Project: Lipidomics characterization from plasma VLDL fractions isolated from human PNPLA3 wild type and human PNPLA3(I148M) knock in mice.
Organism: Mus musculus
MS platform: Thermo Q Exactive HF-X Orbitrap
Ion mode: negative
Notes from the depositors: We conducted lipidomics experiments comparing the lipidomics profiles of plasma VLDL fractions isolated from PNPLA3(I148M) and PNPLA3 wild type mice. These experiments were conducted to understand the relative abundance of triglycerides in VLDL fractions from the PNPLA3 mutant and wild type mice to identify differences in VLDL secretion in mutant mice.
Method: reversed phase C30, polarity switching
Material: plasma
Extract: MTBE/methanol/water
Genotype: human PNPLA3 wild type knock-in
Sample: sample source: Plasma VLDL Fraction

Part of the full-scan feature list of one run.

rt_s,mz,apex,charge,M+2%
1526,259.9361,2.9e5,-,-
1526,229.9372,2.5e5,-,-
1526,212.9105,2.2e5,-,-
1526,301.8888,1.2e5,-,-
1526,224.8655,1.1e5,-,-
1526,288.1401,1.0e5,-,-
1526,245.0889,8.7e4,-,-
1528,403.0929,7.7e4,-,-
1529,248.8296,7.4e4,-,-
1531,303.8869,1.0e5,-,-
1531,745.6110,6.5e4,-,-
1536,248.9492,1.0e5,-,-
1540,233.1255,1.3e5,-,-
1540,248.9369,6.7e4,-,-
1541,299.9193,2.3e5,-,-
1541,229.9374,1.9e5,-,-
1541,250.9810,1.8e5,-,-
1541,285.9090,1.7e5,-,-
1541,275.8796,1.2e5,-,-
1541,365.8844,1.2e5,-,-
1541,216.8795,1.1e5,-,-
1541,239.9028,9.5e4,-,-
1541,224.8799,8.1e4,-,-
1543,440.8893,1.5e5,-,-
1546,249.0418,2.1e5,-,-
1547,502.8598,8.2e4,-,-
1548,570.8470,7.4e4,-,-
1548,434.8721,7.4e4,-,-
1551,203.0599,1.1e5,-,-
1551,372.9016,1.8e5,-,-
1551,215.8682,1.3e5,-,-
1551,273.0341,7.7e4,-,-
1557,348.8592,1.3e5,-,-
1557,303.9138,6.2e4,-,-
1559,248.8981,2.7e5,-,-
1560,224.8648,7.8e4,-,-
1562,508.8765,8.6e4,-,-
1563,249.0474,2.8e5,-,-
1563,249.0021,1.2e5,-,-
1565,249.0403,1.1e5,-,-
1567,248.9535,1.5e5,-,-
1570,248.9493,8.0e4,-,-
1571,352.8543,8.8e4,-,-
1571,225.8969,8.6e4,-,-
1572,236.9295,7.5e4,-,-
1573,249.0443,2.8e5,-,-
1573,248.9058,1.6e5,-,-
1574,248.8979,2.1e5,-,-
1575,249.0496,1.6e5,-,-
1583,248.9973,8.7e4,-,-
1589,249.0461,2.7e5,-,-
1590,248.8979,2.0e5,-,-
1592,248.9410,1.0e5,-,-
1595,248.9048,1.7e5,-,-
1596,200.9191,1.9e5,1,77
1598,249.0422,1.8e5,-,-
1598,248.9535,1.2e5,-,-
1599,248.9581,2.3e5,-,-
1600,249.0060,1.1e5,-,-
1600,256.8810,6.2e4,-,-
1603,249.0493,1.8e5,-,-
1611,249.0504,1.2e5,-,-
1611,249.0018,9.1e4,-,-
1620,248.9445,1.1e5,-,-
1620,249.0064,1.1e5,-,-
1623,249.0442,2.7e5,-,-
1625,248.9972,1.1e5,-,-
1626,248.8982,2.5e5,-,-
1631,249.0485,2.6e5,-,-
1640,224.8674,6.5e4,-,-
1643,249.0021,9.4e4,-,-
1648,248.9535,1.4e5,-,-
1649,248.9061,1.3e5,-,-
1655,221.8005,6.5e4,-,-
1656,249.0495,2.5e5,-,-
1656,248.9446,1.3e5,-,-
1659,248.8500,8.2e4,-,-
1660,232.9313,2.8e5,-,-
1660,233.9307,2.7e5,-,-
1660,250.9806,6.7e4,-,-
1661,224.8639,8.4e4,-,-
1662,248.9394,1.4e5,-,-
1662,248.9972,1.1e5,-,-
1670,232.9313,2.7e5,-,-
1670,236.9290,1.5e5,-,-
1670,209.9264,1.2e5,-,-
1670,285.9090,8.4e4,-,-
1670,237.9305,8.3e4,-,-
1670,272.8989,6.2e4,-,-
1675,248.9448,1.4e5,-,-
1681,265.0714,6.0e4,-,-
1688,249.0060,1.4e5,-,-
1695,248.9493,1.4e5,-,-
1697,380.9310,7.5e4,-,-
1698,248.9536,2.1e5,-,-
1700,224.8635,8.5e4,-,-
1706,249.0061,1.9e5,-,-
1706,248.9448,1.6e5,-,-
1706,248.8293,6.2e4,-,-
1707,249.0503,2.1e5,-,-
1710,248.9493,1.3e5,-,-
1712,224.8669,8.5e4,-,-
1713,236.9293,1.6e5,-,-
1713,246.8526,8.9e4,-,-
1713,237.9304,6.8e4,-,-
1715,384.9357,6.7e4,-,-
1724,343.9951,6.4e4,-,-
1724,331.9728,6.4e4,-,-
1729,224.8671,8.8e4,-,-
1731,248.9536,2.5e5,-,-
1731,224.8032,6.4e4,-,-
1734,248.9366,8.0e4,-,-
